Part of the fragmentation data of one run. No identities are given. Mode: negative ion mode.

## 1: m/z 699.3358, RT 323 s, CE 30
84.9291:61 100.9335:999 127.1485:63 148.8100:100 148.8190:121 148.8258:201 148.8345:365 148.8425:165 148.8505:156 148.8576:106 158.9754:546 163.0593:62 169.1852:60 201.0810:74 232.0823:70 243.8254:74 314.3684:64 368.9861:64 467.0295:74 597.6745:77 599.2757:65 674.8555:73

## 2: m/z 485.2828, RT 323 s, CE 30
112.9855:14 160.0391:12 285.2248:11 386.0727:10 485.2830:999

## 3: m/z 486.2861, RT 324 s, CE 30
85.0304:37 173.9455:39 236.1437:34 273.7427:33 314.2560:42 327.9869:32 422.2426:43 486.2864:999

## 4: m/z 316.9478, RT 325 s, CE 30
112.9854:999

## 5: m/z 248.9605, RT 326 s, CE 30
95.6401:32 112.9855:999 125.3395:30 144.6455:26 166.0869:30 173.4895:169 179.6090:32 230.7638:26

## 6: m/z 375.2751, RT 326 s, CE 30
78.9586:76 96.9693:86 102.9567:999 112.9855:214 166.9734:51 183.9102:52 232.0845:46 334.8781:52

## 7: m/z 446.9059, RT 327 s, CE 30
97.1357:15 98.0027:13 112.0805:14 146.9611:50 174.9561:999 242.9434:116 391.0059:14

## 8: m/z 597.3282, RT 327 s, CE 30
92.9606:179 113.9325:219 144.9824:214 151.0400:999 231.1935:208 342.3846:182 406.9055:206 485.2833:368

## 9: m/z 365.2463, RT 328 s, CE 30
86.0118:278 92.9277:999 102.9567:454 103.1300:249 113.0521:314 140.0447:280 160.9759:523 173.9951:264 179.9373:297 256.8147:308 297.2434:604 298.0335:346 326.1757:351

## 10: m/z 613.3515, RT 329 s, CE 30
165.9304:962 179.1413:976 234.0176:935 256.0688:909 259.1111:824 293.2320:999 388.1585:883 408.9271:995 542.2090:894

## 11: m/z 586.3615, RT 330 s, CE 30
130.0329:124 146.0821:181 217.1194:187 277.1227:999 278.1259:588 279.2325:109 340.1068:87 354.8562:87 434.7956:97 559.0804:91 572.7983:90

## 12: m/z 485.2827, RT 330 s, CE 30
112.9856:17 139.0855:13 229.1672:16 257.2426:12 269.2459:12 282.1264:12 380.1400:11 403.9102:13 485.2830:999

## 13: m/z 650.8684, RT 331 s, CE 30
80.9048:51 100.0320:45 101.0494:51 174.9559:999 242.9435:839 310.9316:178 329.1923:58 531.0188:54 564.5637:54

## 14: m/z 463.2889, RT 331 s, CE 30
96.9600:208 146.9382:40 174.9562:82 190.9282:38 206.8848:19 243.9183:18 463.2889:999

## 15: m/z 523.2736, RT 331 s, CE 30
112.9856:400 166.7909:93 209.9275:80 307.2642:740 321.8389:90 386.9666:80 405.9956:84 417.9747:103 523.2747:999

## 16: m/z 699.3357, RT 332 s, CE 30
100.9333:999 158.9751:781 236.8934:378 278.3236:357 289.8862:381 323.7463:381 694.3966:379

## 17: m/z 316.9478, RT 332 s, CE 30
112.9855:999

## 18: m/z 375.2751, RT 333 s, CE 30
78.9585:56 102.9567:999 112.9853:246 170.9436:60 238.0489:45 299.3608:54

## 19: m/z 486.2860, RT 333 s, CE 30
123.1453:31 123.1663:32 428.1219:42 456.3622:36 486.2863:999

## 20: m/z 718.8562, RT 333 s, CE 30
174.9560:658 180.1333:69 188.2110:68 242.0636:71 242.9436:999 310.9314:205 583.2809:93 585.7589:68

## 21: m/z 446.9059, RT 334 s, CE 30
92.0047:15 146.9610:54 174.9560:999 177.0066:14 183.1389:14 242.9436:92 277.2290:12

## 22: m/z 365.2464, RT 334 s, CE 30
92.9278:645 102.9565:416 160.9756:782 252.7135:396 254.0793:331 297.2437:999 297.9585:388 319.2208:401 329.8150:372

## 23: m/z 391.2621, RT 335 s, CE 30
78.0856:146 102.9564:283 112.9853:155 186.9290:780 186.9387:999 209.9721:121 221.1652:113 226.1355:140 229.1917:135 231.1519:122 254.9263:435 265.0209:127

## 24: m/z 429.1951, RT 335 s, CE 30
99.9256:68 100.9335:999 107.0956:31 116.9285:40 157.0121:37 172.9549:75 206.2317:34 221.1550:63 236.1053:38 258.2169:37 331.1803:36 375.0376:36 390.9276:30

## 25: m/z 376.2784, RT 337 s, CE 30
91.0163:226 148.8130:355 148.8209:522 148.8291:999 148.8385:793 148.8467:568 148.8550:455 148.8631:232

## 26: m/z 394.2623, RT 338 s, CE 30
130.0869:285 145.9413:999 189.9319:533 213.0419:238 233.8463:237

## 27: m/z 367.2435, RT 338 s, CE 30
78.0112:111 89.6203:98 93.4639:118 94.9248:186 96.5394:120 103.9829:109 118.2413:131 123.6551:103 129.5034:112 130.3781:115 173.4856:999 173.4947:159 275.6255:141

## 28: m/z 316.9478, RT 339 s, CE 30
112.9855:999 180.9131:12

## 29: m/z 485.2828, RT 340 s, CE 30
112.9852:22 113.0987:15 148.1276:16 189.8500:17 269.2485:34 433.4344:18 485.2832:999

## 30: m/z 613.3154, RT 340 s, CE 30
88.1175:715 101.9136:916 114.0518:765 282.8544:999 401.0629:824 437.4307:796 570.8788:941

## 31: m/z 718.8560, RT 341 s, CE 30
112.9852:248 118.0900:72 148.8148:151 148.8230:164 148.8314:435 148.8405:258 148.8490:223 148.8568:81 148.8655:78 148.8732:85 170.0409:78 174.9559:570 242.9436:999 293.1805:82 310.9308:222 408.1916:77 454.3400:86 514.3615:107 560.1328:92

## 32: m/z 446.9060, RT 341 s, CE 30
79.0667:13 87.9535:15 95.9166:13 146.9610:54 174.9560:999 242.9439:99 375.7074:14 409.0406:16

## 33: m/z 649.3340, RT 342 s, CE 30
83.0491:56 101.9080:52 104.9539:61 112.9855:999 115.9542:50 171.0765:58 240.9283:115 409.3479:86 435.3274:191 453.3375:813 493.3302:62 513.3593:420 581.3492:106 604.1063:67

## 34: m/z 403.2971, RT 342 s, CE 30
85.9291:589 112.9854:999 154.8618:562 154.9321:697 204.2221:609 217.0117:663

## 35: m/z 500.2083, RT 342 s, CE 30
84.0146:185 99.9256:265 100.9331:650 116.9282:254 117.0504:174 117.9360:241 145.9304:574 146.9746:536 155.9520:199 168.1431:167 190.9647:999 205.7879:176 304.1894:183 322.9011:168 330.2733:187 339.1992:259 383.1895:826 386.7819:194 427.1795:397

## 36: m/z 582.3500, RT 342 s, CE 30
85.9094:70 148.8099:113 148.8158:123 148.8215:133 148.8270:155 148.8337:423 148.8396:135 148.8454:139 148.8513:103 148.8574:125 148.9357:74 162.1758:68 297.2802:173 410.3519:140 436.3311:448 453.3385:93 454.3416:999 472.3518:204 507.2272:74 514.3625:285

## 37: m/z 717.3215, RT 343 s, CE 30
104.9539:144 112.9855:999 195.9453:70 407.7150:70 435.3289:102 442.8179:75 453.3376:488 513.3583:416 581.3461:139 592.5228:88

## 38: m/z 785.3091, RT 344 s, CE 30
82.0317:66 93.8694:62 112.9854:999 252.8528:63 443.9177:83 453.3375:194 513.3578:211 581.3452:180 681.7805:87

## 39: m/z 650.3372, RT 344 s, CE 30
112.9853:881 291.1222:162 454.3411:999 514.3623:484 531.9355:177

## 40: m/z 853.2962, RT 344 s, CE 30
112.9855:999 141.1640:100 165.9230:97 180.9729:144 240.9274:95 399.6637:95 453.3389:181 513.3588:187 581.3483:129 679.1669:132 747.6843:117 827.0244:122

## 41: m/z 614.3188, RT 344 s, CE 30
86.8899:201 86.9007:186 148.8100:282 148.8187:473 148.8269:748 148.8365:999 148.8451:422 148.8537:304 148.8619:244 148.8857:209 191.1247:205 287.6968:198 334.2199:214 344.7540:221 400.1965:227 466.0747:225

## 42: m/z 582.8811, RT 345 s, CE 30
100.1135:42 114.0485:39 174.9559:999 208.8877:44 242.9437:629 297.2803:190 310.9313:69 393.9572:39 410.3509:90 436.3305:122 454.3419:391 514.3622:89 560.4348:54 570.6462:44

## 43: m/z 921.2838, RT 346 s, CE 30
112.9853:999 180.9730:335 230.8415:182 298.9170:166 321.6678:226 324.9800:180 344.1528:177 406.3703:202 411.6667:171 459.7697:190 491.5341:184 522.8337:184 625.3119:175 872.4114:184

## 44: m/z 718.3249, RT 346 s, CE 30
105.9571:247 112.9854:999 142.8655:202 211.0310:207 268.0866:243 378.8244:269 385.4735:254 407.8009:368 407.8317:267 454.3428:623 514.3615:280 558.2297:257

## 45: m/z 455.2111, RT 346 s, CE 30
99.9255:136 100.9335:786 105.9649:88 112.9855:925 114.9895:101 116.9284:612 148.8170:177 148.8229:199 148.8285:238 148.8357:377 148.8414:148 148.8471:198 148.8529:127 154.9442:999 172.9548:655 196.9263:110 279.1483:114 281.2465:106 321.0795:109 341.1102:108 363.2209:106

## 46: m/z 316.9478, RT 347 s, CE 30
112.9854:999 173.4867:33

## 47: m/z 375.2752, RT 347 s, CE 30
102.9567:999 112.9853:210 146.0482:70 170.9444:71 233.2278:65 256.0907:69 346.0523:68

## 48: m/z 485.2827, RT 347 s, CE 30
112.9855:30 156.8949:39 215.2539:23 230.8882:20 269.2492:81 406.2823:25 409.3225:25 469.8711:23 485.2843:999

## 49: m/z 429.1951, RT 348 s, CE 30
99.9253:127 100.9335:999 107.9666:61 126.8798:66 172.2046:64 236.1053:90 265.1829:75 287.0843:68 337.1475:56 370.1073:65

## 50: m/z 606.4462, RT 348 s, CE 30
98.9946:120 104.9897:120 111.9920:135 148.8062:190 148.8144:294 148.8216:395 148.8293:532 148.8378:524 148.8454:304 148.8530:259 148.8604:138 233.0943:124 247.8976:130 294.2148:243 373.8497:130 401.4754:126 606.4467:999

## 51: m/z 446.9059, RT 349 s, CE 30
87.0522:10 105.8980:11 121.0498:11 146.9610:43 174.9560:999 242.9438:73 424.4802:11

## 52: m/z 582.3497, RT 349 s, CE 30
85.9900:84 86.0497:92 93.0786:87 114.8433:93 181.1848:83 221.0756:90 244.2271:82 280.2365:100 288.9528:83 290.1289:125 297.2798:560 410.3519:195 436.3308:405 454.3412:999 508.1539:103 514.3631:261

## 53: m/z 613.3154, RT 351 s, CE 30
86.8965:284 143.8589:266 151.0396:325 186.9687:319 314.2930:315 326.8680:327 398.0104:332 409.1908:999

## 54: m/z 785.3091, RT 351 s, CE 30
80.9461:75 95.8656:105 112.9855:999 180.9739:123 260.2571:91 269.2555:94 279.2332:91 318.7114:98 326.2464:84 345.2900:84 347.2228:97 395.4750:94 483.5060:103 513.3609:189 630.1308:96

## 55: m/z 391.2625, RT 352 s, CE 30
88.9848:120 120.9171:105 138.0307:112 186.9291:831 186.9386:999 254.9275:620 257.3093:97 261.1993:104

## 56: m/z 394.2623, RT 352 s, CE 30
79.8886:242 119.0283:221 145.9414:999 176.1195:284 189.9316:577 202.1907:238 207.9162:227 219.9501:231 221.9689:229 293.3358:277 320.1495:249 335.6761:248

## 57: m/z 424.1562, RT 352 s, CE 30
84.9387:53 99.9257:646 100.9335:999 116.9285:214 117.1098:25 144.9233:141 162.9855:28 164.1355:25 248.7548:26 317.1583:48 335.1691:46 361.1485:56 372.8622:28 379.1583:408

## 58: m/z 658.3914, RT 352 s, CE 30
85.8948:37 87.9844:27 99.9258:100 100.9336:63 112.9855:82 116.9283:154 259.9600:34 278.3038:33 317.1593:48 335.1691:93 336.3018:31 343.1382:59 361.1490:139 379.1582:999 623.4499:32

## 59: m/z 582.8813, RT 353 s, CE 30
111.1141:44 115.1236:41 174.9561:999 242.9435:590 262.2878:46 266.1003:47 279.2326:95 280.2368:103 297.2794:131 310.9307:86 436.3318:97 454.3405:309 472.3514:55

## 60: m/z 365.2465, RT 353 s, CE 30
82.0612:182 121.9339:176 133.9694:237 148.8198:333 148.8315:999 148.8438:415 160.9758:465

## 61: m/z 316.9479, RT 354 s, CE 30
112.9854:999 173.4892:16

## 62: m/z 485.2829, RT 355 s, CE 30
95.9181:26 103.9329:29 112.9853:68 230.9789:35 240.1102:28 248.9880:45 269.2491:101 309.0100:30 367.0296:41 387.0367:29 399.6812:30 406.1235:28 485.2847:999

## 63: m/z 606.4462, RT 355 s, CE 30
106.9572:77 123.8530:79 145.9304:117 167.2144:72 173.2028:98 182.0046:76 211.1338:130 293.2115:135 294.2157:153 311.2235:90 427.3501:89 544.8755:80 582.7953:83 588.4364:144 606.4460:999

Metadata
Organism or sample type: Helicoverpa armigera
Acquired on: Thermo Fusion Tribrid Orbitrap
Treatment: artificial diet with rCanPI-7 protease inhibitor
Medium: artificial diet
Time: late response (48 h)
Method: negative mode
Material: whole larvae
Sample: sample source: Late
Dataset: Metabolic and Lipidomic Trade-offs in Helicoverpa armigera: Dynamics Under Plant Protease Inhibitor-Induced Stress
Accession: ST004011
